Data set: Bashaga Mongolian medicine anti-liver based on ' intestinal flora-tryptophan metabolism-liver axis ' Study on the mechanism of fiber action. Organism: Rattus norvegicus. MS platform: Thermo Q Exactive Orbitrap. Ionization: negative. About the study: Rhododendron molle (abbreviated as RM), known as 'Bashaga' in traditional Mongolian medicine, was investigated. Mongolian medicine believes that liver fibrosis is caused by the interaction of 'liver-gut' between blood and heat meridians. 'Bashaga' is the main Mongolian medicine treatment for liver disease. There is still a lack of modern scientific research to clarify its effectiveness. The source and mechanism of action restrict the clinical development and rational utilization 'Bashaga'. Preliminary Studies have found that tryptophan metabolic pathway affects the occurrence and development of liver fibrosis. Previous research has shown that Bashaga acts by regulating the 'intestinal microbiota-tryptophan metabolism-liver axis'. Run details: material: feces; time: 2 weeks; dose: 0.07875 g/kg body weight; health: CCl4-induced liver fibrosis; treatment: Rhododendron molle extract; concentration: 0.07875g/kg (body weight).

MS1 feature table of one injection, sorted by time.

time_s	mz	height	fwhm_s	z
510	553.3158	7.6e4	11	-
510	413.1634	7.6e4	9	-
510	419.3166	7.4e4	9	-
510	481.2599	6.4e4	17	-
510	480.3411	6.1e4	74	-
510	177.8439	6.1e4	59	-
510	179.8410	6.0e4	37	-
510	319.2278	4.3e4	9	-
510	548.3388	4.0e4	9	-
510	176.0345	3.5e4	26	-
510	185.9254	3.1e4	15	-
512	416.1428	5.0e5	9	1
512	458.0852	5.0e5	9	1
512	153.8675	2.8e5	89	-
512	426.1716	2.7e5	9	-
512	607.3307	2.5e5	13	1
512	482.1460	2.4e5	9	-
512	601.4106	1.8e5	9	-
512	433.2183	1.7e5	9	-
512	462.0788	1.7e5	9	-
512	473.3271	1.7e5	11	1
512	155.8646	1.4e5	85	-
512	432.1372	1.3e5	13	-
512	497.0935	1.3e5	9	-
512	442.1662	1.2e5	9	-
512	445.1741	1.2e5	9	-
512	465.1561	1.2e5	13	-
512	621.4373	1.0e5	22	1
512	478.3620	1.0e5	20	-
512	562.2240	9.9e4	9	-
512	530.2865	9.2e4	9	-
512	427.2011	9.1e4	9	-
512	440.1505	8.6e4	9	-
512	438.1714	8.6e4	9	-
512	449.1272	7.9e4	22	-
512	396.1608	7.7e4	15	-
512	395.1736	7.1e4	9	-
512	426.1022	6.6e4	22	-
512	508.3724	6.1e4	24	-
512	543.0982	5.7e4	13	-
512	549.3798	5.2e4	33	-
512	420.1129	4.9e4	9	-
512	434.1338	4.5e4	17	-
512	619.4210	4.3e4	37	-
512	491.3744	4.1e4	37	-
512	478.3258	3.8e4	30	-
512	557.2739	3.7e4	15	-
512	111.0187	3.3e4	35	-
514	451.3430	4.7e5	11	1
514	363.2211	4.3e5	22	1
514	281.1580	3.1e5	9	-
514	499.3639	1.8e5	11	1
514	513.2889	1.4e5	15	-
514	461.3639	1.3e5	20	-
514	427.2157	9.3e4	13	-
514	489.3219	8.1e4	11	-
514	514.3382	7.9e4	15	-
514	535.2729	7.2e4	15	-
514	495.3695	6.7e4	13	-
514	411.3479	6.4e4	83	-
514	379.2160	5.2e4	13	-
514	116.9230	4.0e4	52	-
517	116.9197	3.9e5	30	-
517	284.2231	3.3e5	9	-
517	470.3119	3.0e5	11	1
517	483.3118	2.1e5	6	-
517	443.2932	2.0e5	11	-
517	118.9256	1.8e5	48	-
517	532.1814	1.8e5	6	-
517	285.2434	1.4e5	9	-
517	277.1443	1.4e5	9	-
517	534.1782	1.2e5	15	-
517	453.3218	9.6e4	13	-
517	225.1492	4.3e4	46	-
517	332.1740	2.9e4	22	-
519	401.2697	2.6e5	7	1
519	129.9352	1.1e5	57	-
519	442.1346	8.2e4	7	-
519	598.2996	8.2e4	13	-
519	361.1879	5.0e4	24	-
519	533.2575	4.1e4	9	-
519	294.1822	2.9e4	15	-
519	574.4511	2.8e4	9	-
521	475.3275	5.4e5	9	-
521	554.3460	3.6e5	15	1
521	173.9253	1.5e5	35	-
521	445.2935	5.7e4	20	-
521	443.3161	5.1e4	11	-
521	331.2046	4.7e4	9	-
521	345.2457	4.6e4	17	-
521	467.2815	4.3e4	20	-
523	568.2176	4.7e5	9	1
523	604.1947	4.1e5	9	1
523	564.3329	2.2e5	11	1
523	592.3622	1.8e5	9	-
523	625.4686	1.6e5	33	1
523	271.2278	1.4e5	9	-
523	405.3009	1.1e5	30	-
523	379.2856	9.0e4	11	-
523	226.9088	7.4e4	94	-
